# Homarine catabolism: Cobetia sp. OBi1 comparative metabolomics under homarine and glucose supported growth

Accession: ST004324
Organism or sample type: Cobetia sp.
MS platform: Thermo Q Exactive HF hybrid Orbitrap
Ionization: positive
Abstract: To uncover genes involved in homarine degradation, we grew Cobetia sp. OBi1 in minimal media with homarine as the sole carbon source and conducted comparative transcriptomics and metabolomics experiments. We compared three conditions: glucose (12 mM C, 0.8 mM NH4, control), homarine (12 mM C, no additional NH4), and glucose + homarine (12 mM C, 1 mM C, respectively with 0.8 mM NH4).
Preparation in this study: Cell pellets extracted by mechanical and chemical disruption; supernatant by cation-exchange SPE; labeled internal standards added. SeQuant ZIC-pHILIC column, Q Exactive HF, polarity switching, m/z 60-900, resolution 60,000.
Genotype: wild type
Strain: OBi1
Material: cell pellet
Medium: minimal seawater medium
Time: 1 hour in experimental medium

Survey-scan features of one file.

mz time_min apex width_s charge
231.044 14.79 8.0e3 7 -
107.045 14.79 7.6e3 11 -
179.035 14.81 1.4e4 12 -
456.027 14.81 7.3e3 46 -
328.057 14.83 9.3e4 11 1
350.039 14.83 1.7e4 10 -
114.559 14.83 8.9e3 84 -
159.076 14.85 3.1e4 8 -
730.243 14.85 3.0e4 13 1
752.223 14.87 9.5e3 14 -
308.091 14.94 3.4e4 12 -
406.146 14.94 1.4e4 13 -
134.118 14.95 8.1e3 132 -
483.992 14.95 7.9e3 13 -
124.041 15.03 4.2e4 46 -
122.547 15.08 8.5e3 39 -
464.082 15.12 1.2e4 18 -
72.045 15.12 7.4e3 59 -
147.076 15.19 6.3e4 5 -
141.074 15.19 5.5e4 5 -
182.165 15.19 4.9e4 301 -
133.028 15.19 3.7e4 9 -
117.114 15.19 2.3e4 5 -
153.090 15.19 2.3e4 18 -
248.022 15.19 2.3e4 9 -
257.933 15.19 2.1e4 9 -
286.113 15.19 2.0e4 12 -
252.977 15.19 1.9e4 12 -
140.126 15.19 1.6e4 135 -
142.080 15.19 1.4e4 12 -
61.061 15.19 1.3e4 6 -
124.100 15.19 1.1e4 12 -
240.143 15.19 1.0e4 15 -
285.964 15.19 9.3e3 9 -
378.905 15.19 7.8e3 12 -
498.855 15.19 7.5e3 23 -
76.040 15.22 7.4e3 83 -
192.062 15.24 7.5e3 16 -
222.950 15.26 7.9e3 25 -
298.902 15.26 7.8e3 25 -
159.077 15.35 9.7e4 3 -
196.108 15.37 3.4e4 4 -
419.141 15.39 1.4e4 21 -
406.146 15.39 1.2e4 10 -
716.264 15.42 4.4e4 14 1
276.130 15.42 1.9e4 22 -
169.134 15.42 1.1e4 29 -
254.148 15.44 6.2e4 23 1
603.024 15.44 5.1e4 14 1
180.088 15.44 1.9e4 13 -
738.245 15.44 7.6e3 11 -
422.036 15.46 1.1e4 15 -
216.095 15.46 1.0e4 110 -
581.041 15.46 9.9e3 11 -
405.010 15.48 2.5e4 13 -
625.006 15.48 2.1e4 13 -
159.076 15.50 6.6e4 4 -
161.999 15.55 7.3e3 21 -
525.183 15.57 4.4e4 12 1
547.165 15.57 2.1e4 11 1
184.145 15.57 1.1e4 26 -
266.096 15.64 1.1e4 29 -
219.048 15.66 8.4e3 40 -
126.128 15.66 8.3e3 21 -
169.097 15.66 7.5e3 29 -
96.056 15.67 4.4e4 19 -
147.076 15.67 3.8e4 4 -
196.108 15.67 3.7e4 6 -
212.074 15.67 3.4e4 17 -
86.097 15.67 3.1e4 41 -
106.066 15.67 2.2e4 10 -
227.120 15.67 2.0e4 20 -
85.051 15.67 1.4e4 9 -
179.064 15.67 1.4e4 31 -
134.096 15.67 1.3e4 19 -
248.124 15.67 1.3e4 24 -
139.087 15.67 1.1e4 11 -
242.090 15.67 1.1e4 23 -
198.017 15.67 1.0e4 113 -
122.060 15.67 8.6e3 70 -
156.138 15.67 8.5e3 121 -
126.092 15.67 7.5e3 37 -
186.124 15.69 7.1e4 23 1
187.108 15.69 5.5e4 21 -
131.163 15.69 9.5e3 205 -
89.060 15.69 7.5e3 70 -
156.113 15.71 1.3e4 6 -
205.132 15.71 8.3e3 23 -
75.092 15.73 2.5e4 26 -
141.102 15.73 1.3e4 17 -
128.144 15.73 8.9e3 24 -
248.098 15.75 5.9e4 24 -
267.130 15.75 1.8e4 22 -
124.076 15.75 1.5e4 25 -
288.091 15.75 1.2e4 24 -
264.072 15.76 8.8e3 22 -
181.163 15.76 7.3e3 12 -
147.076 15.78 5.1e4 4 -
196.108 15.78 4.3e4 5 -
156.150 15.78 1.2e4 314 -
